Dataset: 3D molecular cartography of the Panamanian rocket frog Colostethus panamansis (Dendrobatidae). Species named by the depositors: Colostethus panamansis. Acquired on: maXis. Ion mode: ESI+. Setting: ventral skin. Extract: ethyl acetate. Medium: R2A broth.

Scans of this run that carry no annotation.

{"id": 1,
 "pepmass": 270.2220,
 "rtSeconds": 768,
 "peakList": [[225.1594,100.0],[207.1474,40.4],[168.1010,36.9],[140.1059,21.4],[167.1197,15.2],[98.0597,13.3],[169.1030,10.4],[126.0926,9.4],[226.1528,9.1],[167.0677,8.5],[169.0825,8.2],[179.1170,7.2],[208.1496,7.0],[227.1431,6.4],[226.1188,5.8],[100.0781,4.9],[230.1415,4.7],[97.0784,4.4],[224.1312,4.2],[127.0944,4.1],[180.1360,4.1],[210.1074,3.8],[215.1282,3.8],[228.2300,3.8],[145.1037,3.6],[254.1507,3.6],[228.1518,3.3],[108.0816,3.1],[233.0724,3.1],[239.1446,3.0]]}

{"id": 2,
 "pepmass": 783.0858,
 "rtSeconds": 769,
 "peakList": [[779.5363,100.0],[173.1535,89.4],[780.5389,76.8],[781.5356,36.5],[309.2780,36.5],[231.1959,36.0],[117.0904,28.0],[115.1121,25.5],[233.1772,20.8],[175.1340,19.3],[214.1575,13.7],[174.1541,9.3],[115.0757,8.8],[601.4449,8.2],[133.0858,7.8],[177.1091,7.8],[173.1173,7.8],[310.2850,7.7],[232.1938,7.0],[273.2570,6.7],[191.1601,6.5],[719.5052,6.3],[365.1310,6.2],[185.1313,6.2],[487.3243,6.1],[545.3688,6.1],[659.4470,5.9],[720.5010,5.7],[313.2041,5.5],[367.2090,5.5],[291.2086,5.4],[177.1432,5.3],[423.3271,5.1],[429.2910,5.1]]}

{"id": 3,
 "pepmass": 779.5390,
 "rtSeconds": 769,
 "peakList": [[779.5334,100.0],[173.1532,16.3],[719.5082,16.2],[777.5244,15.3],[659.4789,10.7],[231.1968,9.9],[717.4857,9.2],[660.4786,8.1],[117.0910,7.9],[720.5038,7.8],[175.1332,7.5],[115.1129,6.8],[355.0659,6.4],[539.4410,5.6],[309.2754,5.2],[429.2837,4.6],[359.0309,4.5],[101.0955,4.2],[721.5112,4.0],[233.1726,4.0],[289.2285,3.7],[97.0975,3.5],[161.1291,3.3],[285.0085,3.2],[776.5898,3.0],[599.4656,3.0],[357.0734,2.9],[658.4805,2.8],[337.1154,2.8],[660.4318,2.7],[467.3468,2.6],[718.4985,2.6],[365.2904,2.6],[174.1703,2.5],[369.2600,2.5],[429.0920,2.5]]}

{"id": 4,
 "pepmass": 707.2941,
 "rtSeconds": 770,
 "peakList": [[365.1353,100.0],[705.4599,49.0],[283.2596,27.3],[645.4208,14.8],[366.1405,14.1],[646.4391,10.8],[645.4559,9.3],[357.0656,8.9],[309.2760,8.1],[299.0813,7.7],[585.4244,7.4],[526.4117,6.2],[647.4694,5.5],[177.1128,5.4],[301.0514,5.3],[647.4374,5.1],[283.1747,5.0],[367.1432,4.9],[645.5109,4.8],[587.4211,4.6],[327.2758,4.6],[704.4779,4.4],[284.2619,4.4],[286.0114,4.4],[704.5044,4.3],[133.0891,4.0],[361.0259,3.9],[443.3894,3.8],[277.2154,3.8],[163.1124,3.7],[412.2610,3.7],[649.4708,3.7],[528.4035,3.6],[371.1037,3.6],[337.1170,3.4],[671.4529,3.3]]}

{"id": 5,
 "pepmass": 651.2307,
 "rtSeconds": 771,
 "peakList": [[337.1044,100.0],[338.1095,15.2],[648.4747,11.1],[647.4619,6.1],[649.4807,5.9],[309.2745,3.5],[283.2683,3.3],[649.4060,3.1]]}

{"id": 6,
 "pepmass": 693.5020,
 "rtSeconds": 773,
 "peakList": [[691.4818,100.0],[283.2626,61.0],[633.4679,57.6],[631.4515,36.1],[309.2779,31.0],[573.4486,29.9],[571.4288,20.3],[634.4687,18.9],[513.4254,15.5],[632.4622,15.2],[690.4620,14.7],[337.1046,13.9],[574.4514,13.9],[511.4102,10.8],[637.4065,7.9],[209.0817,7.4],[188.1066,6.9],[177.1148,6.7],[175.1407,6.1],[691.3291,6.0],[635.4647,5.9],[632.4083,5.5],[207.0613,5.4],[664.9208,5.4],[251.1314,5.1],[134.0897,5.0],[614.4641,4.9],[235.1265,4.9],[254.1400,4.7],[634.5243,4.7],[198.8608,4.7],[233.0795,4.6],[279.1873,4.6],[430.4200,4.5],[375.2493,4.4],[482.2805,4.4]]}

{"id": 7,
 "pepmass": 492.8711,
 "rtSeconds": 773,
 "peakList": [[491.3672,100.0],[173.1538,25.6],[490.3654,20.3],[231.1902,19.3],[115.1089,18.2],[431.3538,16.2],[489.3589,15.8],[117.0930,14.8],[432.3503,14.8],[487.3174,14.5],[433.3314,13.9],[429.2770,13.8],[445.3150,12.5],[311.2207,10.7],[195.1005,10.5],[488.3303,10.4],[153.1695,10.3],[490.4360,10.2],[155.1233,10.1],[175.0307,9.9],[451.3544,9.6],[175.1421,9.6],[459.2887,9.6],[387.2613,9.5],[209.1143,8.7],[233.1718,8.5],[418.1488,8.5],[276.2728,8.3]]}

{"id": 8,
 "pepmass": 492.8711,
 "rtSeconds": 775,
 "peakList": [[491.3671,100.0],[490.3515,34.0],[431.3551,30.8],[491.2924,21.6],[491.3167,20.2],[432.3599,19.6],[174.1580,18.2],[427.3051,15.2],[490.4146,14.3],[491.2500,14.3],[433.3673,13.7],[97.0650,13.0],[126.0637,12.1],[95.0773,12.0],[444.3609,12.0],[175.0669,11.6],[445.3499,11.5],[109.0659,11.4],[123.0397,11.3],[365.1568,10.9],[455.3784,10.9],[261.0786,10.6],[354.1345,10.5],[369.3030,10.2],[473.3391,10.2],[281.1495,10.0],[379.1666,10.0],[199.0948,9.9],[429.3140,9.9],[139.1172,9.8],[321.1956,9.8],[361.1931,9.8],[251.1599,9.6]]}

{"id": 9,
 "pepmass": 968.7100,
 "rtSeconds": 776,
 "peakList": [[965.5864,100.0],[966.6607,79.5],[173.1489,70.0],[966.6122,68.6],[115.1129,56.3],[965.5248,54.6],[223.0882,53.6],[966.0432,48.1],[503.3190,42.3],[531.1609,42.0],[905.6073,41.0],[966.9413,37.9],[966.4984,36.9],[213.1049,35.5],[845.4645,35.5],[178.1332,33.1],[395.3110,32.1],[936.4597,32.1],[123.0811,30.0],[197.0776,30.0],[239.0554,29.7],[888.5294,29.7],[173.0948,29.4],[190.1511,29.4],[937.6340,29.4],[231.1786,29.0],[805.5742,29.0],[963.5607,29.0],[249.1087,28.3],[747.5731,28.0],[749.3194,28.0],[965.7146,28.0],[273.1822,27.7],[582.1540,27.7],[265.0993,27.0],[166.1086,26.3]]}

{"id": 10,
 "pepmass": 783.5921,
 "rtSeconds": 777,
 "peakList": [[173.1541,100.0],[115.1118,34.1],[231.1936,33.7],[780.5297,27.9],[117.0906,25.5],[174.1572,22.7],[779.5207,22.5],[233.1759,22.4],[781.5245,17.3],[309.2767,16.3],[214.1523,12.8],[291.2122,11.1],[175.1336,10.9],[289.2355,10.6],[347.2776,9.4],[272.1917,9.0],[234.1749,7.5],[781.0781,7.2],[232.1976,7.1],[101.0959,7.0],[116.1136,6.8],[413.2653,6.6],[369.2569,6.1],[371.2514,6.1],[185.1334,5.8],[414.2726,5.8],[429.2856,5.5],[781.1878,5.4],[118.0960,5.3],[115.0764,5.1],[191.1629,4.6],[255.1599,4.6],[659.4784,4.5],[203.1683,4.4],[250.1945,4.4],[241.1955,4.2]]}

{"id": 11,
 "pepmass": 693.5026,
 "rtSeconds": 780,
 "peakList": [[633.4642,100.0],[691.4766,91.4],[573.4447,78.5],[634.4658,47.0],[513.4224,31.8],[117.0905,27.9],[574.4366,22.7],[309.2820,22.2],[632.4391,20.4],[631.4476,18.9],[203.1255,15.9],[284.1552,15.1],[690.4772,14.4],[305.1708,14.2],[337.1000,14.1],[431.4233,14.0],[514.4142,12.8],[125.0934,11.8],[189.0907,11.8],[135.1186,11.6],[228.0847,10.0],[571.4279,10.0],[690.9667,10.0],[631.3937,9.7],[635.4150,9.7],[171.1771,9.5],[283.2638,9.2],[279.1585,9.0],[487.2724,8.9],[365.1399,8.5],[175.1284,8.5],[183.1099,8.4],[283.1747,8.4],[418.3130,8.4],[659.4138,8.4],[691.3252,8.4]]}

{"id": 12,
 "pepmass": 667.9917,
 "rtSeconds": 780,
 "peakList": [[665.4597,100.0],[175.1351,86.5],[233.1726,49.1],[666.4573,42.4],[117.0922,30.8],[186.1245,22.4],[371.2381,21.9],[664.4465,20.7],[309.2805,19.3],[545.4202,18.1],[448.3027,14.0],[605.4368,14.0],[622.4198,12.7],[283.2585,12.2],[447.2867,11.8],[133.0814,11.4],[591.2946,10.3],[389.2647,10.2],[183.2139,9.9],[389.2327,9.7],[621.4131,9.7],[176.1334,9.2],[215.1456,8.5],[234.1913,8.2],[309.2105,8.1],[665.3724,7.9],[295.1444,7.8],[337.0990,7.8],[188.0960,7.7],[291.2060,7.7],[429.2731,7.6],[349.2472,7.5],[665.3175,7.5],[292.2177,7.5],[108.0830,7.3],[373.2574,7.1]]}
